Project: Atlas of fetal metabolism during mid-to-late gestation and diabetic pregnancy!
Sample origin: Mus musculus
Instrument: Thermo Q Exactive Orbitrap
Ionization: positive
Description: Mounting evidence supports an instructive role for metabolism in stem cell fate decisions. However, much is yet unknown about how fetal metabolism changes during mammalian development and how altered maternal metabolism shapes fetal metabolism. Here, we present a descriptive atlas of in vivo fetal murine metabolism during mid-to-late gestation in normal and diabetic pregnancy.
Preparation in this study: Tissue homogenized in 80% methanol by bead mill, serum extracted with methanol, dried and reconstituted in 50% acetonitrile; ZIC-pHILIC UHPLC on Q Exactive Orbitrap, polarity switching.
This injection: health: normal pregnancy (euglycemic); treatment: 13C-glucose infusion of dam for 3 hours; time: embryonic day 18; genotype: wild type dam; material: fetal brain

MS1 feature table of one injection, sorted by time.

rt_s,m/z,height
1238,422.862,6.8e3
1242,175.107,4.8e3
1242,234.206,4.0e3
1245,362.896,1.0e4
1245,250.932,7.7e3
1245,124.004,7.2e3
1245,106.972,6.0e3
1245,125.096,5.4e3
1249,165.070,7.3e3
1249,200.950,6.7e3
1249,192.159,5.3e3
1249,242.998,4.7e3
1252,228.950,1.4e4
1252,162.070,7.1e3
1252,118.050,6.0e3
1256,140.971,3.6e4
1256,217.949,8.3e3
1256,484.893,6.8e3
1256,264.933,6.5e3
1256,328.909,4.9e3
1256,299.257,3.9e3
1259,212.013,4.6e4
1259,219.982,3.7e4
1259,142.948,2.5e4
1259,296.925,2.4e4
1259,184.961,1.1e4
1259,282.924,7.2e3
1263,321.911,6.8e3
1263,299.955,5.5e3
1263,239.931,5.3e3
1263,280.983,4.6e3
1266,212.127,4.9e4
1266,223.953,7.7e3
1266,102.013,7.0e3
1266,155.990,6.9e3
1270,340.914,1.7e4
1270,359.921,8.7e3
1270,178.099,5.3e3
1270,100.039,5.1e3
1270,131.081,4.9e3
1273,212.177,4.3e4
1273,212.063,3.5e4
1273,218.948,2.4e4
1273,120.023,1.4e4
1273,221.017,8.5e3
1273,384.904,6.3e3
1273,258.928,6.0e3
1273,201.972,5.5e3
1273,221.073,4.7e3
1273,335.156,4.6e3
1277,406.886,8.0e3
1277,214.938,6.1e3
1280,212.117,1.4e4
1280,360.901,5.7e3
1284,300.922,9.5e3
1284,306.927,6.9e3
1287,163.029,1.8e4
1287,177.148,5.4e3
1287,298.920,5.3e3
1287,156.990,5.2e3
1291,198.000,3.1e4
1291,125.019,5.4e3
1291,226.107,5.0e3
1291,159.065,4.1e3
1294,212.074,1.8e4
1294,212.111,1.6e4
1294,180.002,1.0e4
1294,174.013,9.4e3
1294,121.973,6.1e3
1294,147.101,4.8e3
1294,384.219,4.7e3
1297,198.961,1.2e4
1297,199.979,9.1e3
1297,216.047,7.7e3
1297,259.962,7.0e3
1297,254.062,6.2e3
1297,101.071,5.6e3
1297,256.982,5.5e3
1297,274.935,4.1e3
1301,164.091,8.2e3
1304,212.011,4.5e4
1304,166.064,2.2e4
1304,251.977,1.7e4
1304,337.939,9.0e3
1304,218.984,7.3e3
1304,143.070,6.4e3
1304,277.972,5.3e3
1304,112.051,4.6e3
1308,95.040,1.2e4
1308,175.989,4.8e3
1308,290.268,4.1e3
1312,182.023,5.9e4
1312,212.053,1.8e4
1312,178.968,1.7e4
1312,233.967,1.3e4
1312,203.993,1.0e4
1312,281.969,6.6e3
1312,274.958,6.3e3
1312,180.086,6.1e3
1312,99.055,5.1e3
1312,199.014,4.8e3
1315,197.016,7.6e4
1315,250.993,2.5e4
1315,145.018,1.8e4
1315,203.006,1.1e4
1315,271.089,7.3e3
1315,263.960,5.3e3
1315,217.006,5.2e3
1315,179.010,5.1e3
1318,212.138,2.0e4
1318,156.002,1.3e4
1318,278.927,6.2e3
1318,284.294,3.8e3
1322,119.039,1.2e5
1322,273.959,4.8e4
1322,294.055,7.7e3
1322,224.941,5.6e3
1322,110.060,5.6e3
1322,188.024,5.0e3
1322,174.076,4.8e3
1322,198.016,4.3e3
1325,199.995,2.8e4
1325,247.982,1.7e4
1325,274.943,1.6e4
1325,260.997,1.1e4
1325,245.019,9.5e3
1325,200.931,9.4e3
1325,223.985,8.2e3
1325,159.007,7.5e3
1325,403.936,6.8e3
1325,354.034,6.0e3
1325,257.966,5.2e3
1325,447.345,4.7e3
1329,212.130,5.0e4
1329,212.178,4.8e4
1329,196.966,1.5e4
1329,269.003,1.1e4
1329,222.946,8.4e3
1329,118.005,7.4e3
1329,304.954,6.3e3
1329,299.955,4.3e3
1329,253.966,4.0e3
1332,195.982,3.7e4
1332,121.019,2.6e4
1332,101.060,6.2e3
1332,304.986,5.2e3
1336,141.050,5.1e4
1336,282.972,2.0e4
1336,162.045,1.3e4
1336,219.970,8.6e3
1336,223.050,6.4e3
1336,206.102,5.9e3
1336,206.138,5.6e3
1336,341.937,4.7e3
1339,139.017,1.4e5
1339,212.013,5.0e4
1339,180.044,3.4e4
1339,124.097,3.3e4
1339,142.005,2.9e4
1339,140.997,1.6e4
1339,143.048,7.9e3
1339,325.959,7.8e3
1339,198.096,5.7e3
1339,108.081,5.0e3
1339,164.024,4.8e3
1343,174.000,2.6e4
1343,173.016,2.5e4
1343,215.973,1.9e4
1343,165.067,1.6e4
1343,124.041,1.0e4
1343,116.002,6.1e3
1343,373.944,6.0e3
1343,536.163,5.2e3
1343,84.045,4.6e3
1343,178.099,4.4e3
1346,96.957,1.4e4
1346,100.024,5.5e3
1349,157.028,1.2e4
1349,304.935,9.3e3
1349,192.159,6.1e3
1349,437.896,5.9e3
1349,207.072,5.0e3
1353,166.046,8.6e4
1353,212.174,3.7e4
1353,195.977,2.0e4
1353,113.060,7.7e3
1356,164.066,1.4e5
1356,97.991,3.7e4
1356,212.136,2.7e4
1356,163.032,2.1e4
1356,197.008,1.6e4
1356,168.043,1.2e4
1356,140.021,6.7e3
1356,122.970,5.8e3
1356,284.987,5.1e3
1356,196.125,4.0e3
1360,186.943,5.5e4
1360,137.983,4.9e4
1360,122.006,4.8e4
1360,202.921,4.7e4
1360,120.972,4.5e4
1360,135.066,3.8e4
1360,162.928,3.6e4
1360,274.056,2.9e4
1360,203.955,2.9e4
1360,212.114,2.8e4
1360,275.090,2.7e4
1360,226.936,2.5e4
1360,291.067,2.4e4
1360,136.949,1.9e4
1360,212.055,1.8e4
1360,268.892,1.4e4
1360,239.963,1.4e4
1360,125.038,1.3e4
1360,340.028,1.0e4
1360,260.911,9.6e3
1360,220.919,8.1e3
1360,219.988,5.9e3
1363,128.953,1.0e5
1363,217.179,6.0e4
1363,212.177,5.1e4
1363,168.945,4.5e4
1363,290.033,2.4e4
1363,212.077,2.2e4
1363,356.004,1.2e4
1363,234.917,1.2e4
1363,314.048,8.6e3
1363,111.080,6.4e3
1367,212.105,5.7e4
1367,212.033,2.2e4
1367,173.128,1.4e4
1367,126.052,1.4e4
1367,243.137,1.1e4
1367,202.068,1.0e4
1370,199.169,7.7e4
1370,212.059,6.2e4
1370,288.252,4.0e4
1370,351.936,2.8e4
1370,297.959,2.7e4
1370,423.247,2.7e4
1370,212.072,2.5e4
1370,374.902,2.3e4
1370,438.377,2.1e4
1370,350.325,1.9e4
1370,331.001,1.8e4
1370,287.221,1.7e4
1370,249.184,1.7e4
1370,408.367,1.6e4
1370,482.403,1.4e4
1370,296.050,1.4e4
1370,293.221,1.4e4
1370,111.117,1.4e4
1370,364.340,1.3e4
1370,378.899,1.3e4
1370,380.335,1.2e4
1370,223.063,1.2e4
1370,283.262,1.2e4
1370,340.040,1.1e4
1370,146.117,1.0e4
1370,526.429,9.2e3
1370,190.143,8.5e3
1370,421.171,8.3e3
1373,149.023,2.0e5
1373,290.268,1.5e5
1373,432.236,1.2e5
1373,447.913,1.2e5
1373,449.910,1.1e5
1373,383.216,1.0e5
1373,430.886,9.4e4
1373,278.210,8.9e4
1373,432.883,8.8e4
1373,415.210,7.5e4
1373,205.085,6.8e4
1373,445.916,6.8e4
1373,304.247,6.6e4
1373,330.168,6.3e4
1373,329.004,6.0e4
1373,327.007,5.7e4
1373,272.257,5.6e4
1373,256.058,5.5e4
1373,200.164,5.5e4
1373,428.889,5.5e4
1373,295.237,4.7e4
1373,451.907,4.5e4
1373,258.242,4.4e4
1373,223.096,4.4e4
1373,332.278,4.3e4
1373,406.221,4.2e4
1373,315.252,4.0e4
1373,244.226,3.6e4
1373,256.226,3.4e4
1373,330.216,3.3e4
1373,258.205,3.2e4
1373,434.880,3.2e4
1373,381.296,3.1e4
1373,318.299,2.8e4
1373,353.265,2.6e4
1373,346.980,2.4e4
1373,274.993,2.3e4
1373,222.148,2.3e4
1373,267.205,2.1e4
1373,261.159,2.1e4
1373,394.351,2.0e4
1373,177.127,1.9e4
1373,306.299,1.9e4
1373,227.200,1.9e4
1373,376.340,1.8e4
1373,286.273,1.8e4
1373,246.195,1.8e4
1373,162.112,1.8e4
1373,316.283,1.7e4
1373,418.891,1.7e4
1373,232.190,1.7e4
1373,242.210,1.6e4
1373,240.170,1.6e4
1373,230.210,1.6e4
1373,310.200,1.6e4
1373,348.309,1.6e4
1373,255.231,1.6e4
1373,262.237,1.5e4
1373,174.148,1.5e4
1373,284.196,1.4e4
1373,257.221,1.4e4
1373,424.361,1.4e4
1373,223.168,1.4e4
1373,240.195,1.4e4
1373,91.054,1.4e4
1373,201.185,1.3e4
1373,241.215,1.3e4
1373,294.205,1.3e4
1373,251.127,1.3e4
1373,253.190,1.2e4
1373,452.393,1.1e4
1373,388.210,1.1e4
1373,188.164,1.1e4
1373,270.278,1.1e4
1373,209.189,1.0e4
1373,135.080,9.7e3
1373,129.127,9.5e3
1373,331.200,9.4e3
1373,179.106,8.8e3
1376,400.243,2.1e5
1376,238.179,1.2e5
1376,117.070,1.0e5
1376,250.179,8.9e4
1376,158.153,8.0e4
1376,228.231,7.5e4
1376,212.127,5.4e4
1376,235.079,5.3e4
1376,405.198,4.9e4
1376,190.049,4.7e4
1376,214.179,3.5e4
1376,300.288,3.5e4
1376,186.185,3.2e4
1376,680.478,2.9e4
1376,212.081,2.8e4
1376,297.158,2.7e4
1376,211.169,2.6e4
1376,231.115,2.4e4
1376,216.195,2.4e4
1376,355.367,2.2e4
1376,251.175,2.2e4
1376,327.077,2.2e4
1376,353.205,2.2e4
1376,198.185,2.1e4
1376,219.098,2.0e4
1376,224.200,1.9e4
1376,335.156,1.8e4
1376,193.158,1.8e4
1376,375.936,1.8e4
1376,226.179,1.8e4
1376,545.997,1.7e4
1376,328.201,1.6e4
1376,280.262,1.6e4
1376,161.096,1.5e4
1376,166.086,1.5e4
1376,91.055,1.4e4
1376,160.133,1.4e4
1376,336.179,1.4e4
1376,170.153,1.3e4
1376,194.153,1.2e4
1376,299.304,1.1e4
1376,234.185,1.1e4
1376,221.016,1.0e4
1376,119.085,1.0e4
1376,137.132,9.7e3
1376,252.195,9.3e3
1376,171.120,8.9e3
1376,236.163,8.2e3
1376,185.128,7.9e3
1380,236.073,1.7e5
1380,249.195,1.1e5
1380,256.262,1.1e5
1380,219.047,5.4e4
1380,181.133,5.2e4
1380,200.200,4.8e4
1380,212.062,4.7e4
1380,172.169,4.1e4
1380,220.169,4.1e4
1380,151.086,3.6e4
